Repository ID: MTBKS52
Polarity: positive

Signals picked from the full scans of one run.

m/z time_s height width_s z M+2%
141.965 345 4.6e1 7 - -
595.140 345 3.5e1 3 - -
521.134 345 1.3e1 4 - -
632.056 346 2.3e1 3 - -
563.098 346 1.8e1 4 - -
285.170 347 1.2e1 4 - -
154.993 347 1.7e1 3 - -
411.040 348 7.3e1 4 - -
113.967 348 5.8e1 5 - -
1126.317 348 1.7e1 4 - -
271.193 348 4.5e1 4 - -
635.294 348 2.0e1 2 - -
186.960 349 4.7e1 24 - -
697.180 350 6.2e1 3 1 -
114.972 350 1.3e1 6 - -
158.003 350 2.8e1 7 - -
130.010 350 1.9e1 6 - -
139.981 350 1.2e1 4 - -
111.019 352 6.4e1 35 - -
177.055 352 2.4e1 6 - -
182.988 352 1.2e1 3 - -
169.981 352 1.8e1 4 - -
1125.633 352 1.6e1 4 - -
982.995 353 3.9e1 3 - -
780.099 353 2.4e1 4 - -
829.117 354 3.5e1 4 - -
171.152 354 2.0e1 3 - -
508.163 354 5.3e1 3 - -
472.272 354 2.9e1 3 - -
966.145 355 6.6e1 4 - -
233.986 355 6.5e1 4 - -
807.177 355 4.0e1 3 - -
774.185 355 2.1e1 3 - -
515.246 355 6.9e1 4 1 -
121.029 355 6.9e1 4 - -
757.188 355 4.5e1 4 - -
497.240 355 3.5e1 3 - -
967.162 355 3.3e1 4 - -
232.983 355 2.6e1 4 - -
493.136 355 1.4e1 5 - -
345.299 356 2.4e1 3 - -
1713.909 357 2.5e1 3 - -
1478.395 357 2.1e1 4 - -
112.019 357 2.7e1 5 - -
1139.018 358 1.9e1 6 - -
186.957 358 4.7e1 14 - -
1713.624 358 2.0e1 3 - -
156.969 358 1.4e1 5 - -
1281.199 358 1.3e1 5 - -
461.203 359 6.4e1 4 - -
456.248 359 5.2e1 3 - -
158.004 359 3.1e1 10 - -
697.166 359 6.3e1 4 - -
1475.488 359 1.3e1 5 - -
112.963 360 1.4e1 5 - -
127.042 362 1.3e1 4 - -
139.986 363 1.5e1 7 - -
112.016 363 3.1e1 21 - -
673.230 363 1.4e1 5 - -
469.116 364 6.2e1 4 - -
699.191 364 4.6e1 3 - -
778.957 364 1.7e1 3 - -
828.125 364 5.1e1 3 - -
757.201 365 5.0e1 4 - -
513.092 365 1.8e1 3 - -
490.113 365 1.6e1 5 - -
158.001 365 2.3e1 7 - -
141.958 367 3.1e1 4 - -
111.985 367 2.0e1 3 - -
115.963 367 1.5e1 6 - -
100.508 368 1.4e1 11 - -
169.976 369 2.1e1 7 - -
211.135 370 1.4e1 6 - -
689.209 371 7.3e1 4 - -
671.204 371 2.6e1 6 - -
110.018 371 2.1e1 15 - -
115.966 372 2.2e1 6 - -
154.994 372 1.6e1 5 - -
451.155 372 1.2e1 5 - -
111.019 373 6.6e1 22 - -
186.961 373 4.2e1 7 - -
824.333 373 1.6e1 2 - -
182.974 375 1.9e1 8 - -
699.183 375 2.6e1 4 - -
805.190 376 2.2e1 4 - -
227.029 376 2.2e1 5 - -
114.971 376 1.3e1 6 - -
806.218 377 1.2e1 4 - -
112.015 378 2.8e1 22 - -
141.960 379 4.8e1 13 - -
714.299 380 7.2e1 5 - -
102.016 380 1.3e1 5 - -
714.285 380 5.0e1 3 1 -
283.242 380 3.2e1 5 - -
683.373 380 2.1e1 4 - -
433.136 380 2.1e1 3 - -
720.327 380 1.3e1 3 - -
1705.401 380 1.2e1 4 - -
365.062 381 3.3e1 4 - -
515.127 382 1.6e1 4 - -
457.123 382 4.7e1 3 - -
186.958 382 4.3e1 7 - -
475.118 382 1.8e1 3 - -
139.989 382 1.5e1 4 - -
241.884 383 1.2e1 4 - -
169.978 383 2.1e1 4 - -
158.004 384 3.3e1 23 - -
130.009 384 1.8e1 15 - -
281.227 385 2.5e1 3 - -
255.214 385 2.3e1 3 - -
182.978 385 1.6e1 4 - -
111.985 386 3.0e1 17 - -
186.953 386 3.9e1 5 - -
615.171 386 3.3e1 2 - -
112.019 386 2.8e1 4 - -
110.020 387 2.2e1 7 - -
128.954 387 6.5e1 18 - -
156.970 388 1.7e1 4 - -
529.267 388 3.6e1 4 - -
186.958 389 5.2e1 14 - -
269.135 389 2.2e1 4 - -
102.013 389 1.4e1 6 - -
130.005 390 1.9e1 4 - -
141.959 390 4.9e1 5 - -
112.965 390 1.5e1 7 - -
823.327 391 5.2e1 3 - -
893.468 391 3.4e1 3 3 -
130.967 392 7.5e1 93 - -
139.986 392 1.7e1 7 - -
110.020 392 2.2e1 7 - -
1705.257 392 1.2e1 3 - -
115.966 393 1.9e1 10 - -
159.966 393 1.7e1 13 - -
870.456 393 1.2e1 4 - -
112.014 394 2.5e1 4 - -
145.927 394 1.2e1 8 - -
558.298 395 2.8e1 2 - -
616.319 397 3.0e1 3 - -
764.389 397 2.9e1 4 - -
127.038 397 1.4e1 3 - -
800.291 398 5.4e1 3 - -
729.377 398 3.8e1 3 - -
315.232 398 3.5e1 4 - -
111.519 398 1.3e1 14 - -
112.014 399 3.1e1 6 - -
145.930 401 1.2e1 4 - -
115.965 403 2.0e1 2 - -
130.008 403 1.4e1 5 - -
112.962 404 2.0e1 5 - -
100.509 405 2.0e1 21 - -
1461.332 405 1.8e1 5 - -
169.978 406 2.4e1 4 - -
785.750 406 1.2e1 3 - -
111.986 407 2.6e1 9 - -
115.963 407 1.4e1 3 - -
647.201 407 2.2e1 5 - -
171.993 408 1.5e1 5 - -
159.968 408 1.5e1 5 - -
186.956 409 4.7e1 6 - -
267.157 409 3.2e1 3 - -
156.972 409 1.5e1 5 - -
128.952 409 6.4e1 16 - -
115.959 409 1.4e1 3 - -
622.178 411 1.9e1 3 - -
111.984 414 2.7e1 8 - -
179.145 414 1.9e1 4 - -
102.017 414 1.8e1 3 - -
110.018 415 2.5e1 27 - -
111.981 418 2.8e1 5 - -
112.961 418 1.7e1 3 - -
158.003 419 2.9e1 6 - -
139.990 420 2.0e1 4 - -
102.014 422 1.2e1 10 - -
804.417 422 1.3e1 3 - -
115.965 423 1.9e1 8 - -
158.001 424 2.8e1 6 - -
159.962 424 1.6e1 5 - -
112.016 424 4.0e1 32 - -
115.969 424 2.2e1 5 - -
804.753 425 1.2e1 8 - -
179.145 425 2.9e1 3 - -
111.983 425 2.4e1 11 - -
161.132 425 1.7e1 4 - -
130.008 425 1.5e1 5 - -
333.086 426 2.8e1 6 - -
430.005 426 1.7e1 5 - -
186.959 426 5.7e1 18 - -
114.972 426 1.3e1 3 - -
159.967 427 1.6e1 3 - -
141.959 427 3.4e1 2 - -
154.987 428 2.3e1 4 - -
712.186 429 1.4e1 3 - -
159.119 429 3.8e1 4 - -
776.283 429 1.2e1 3 - -
257.189 430 6.0e1 5 - -
360.270 430 5.3e1 5 - -
267.069 430 4.4e1 3 - -
585.421 430 3.1e1 4 - -
384.151 430 2.9e1 4 - -
107.084 430 1.6e1 5 - -
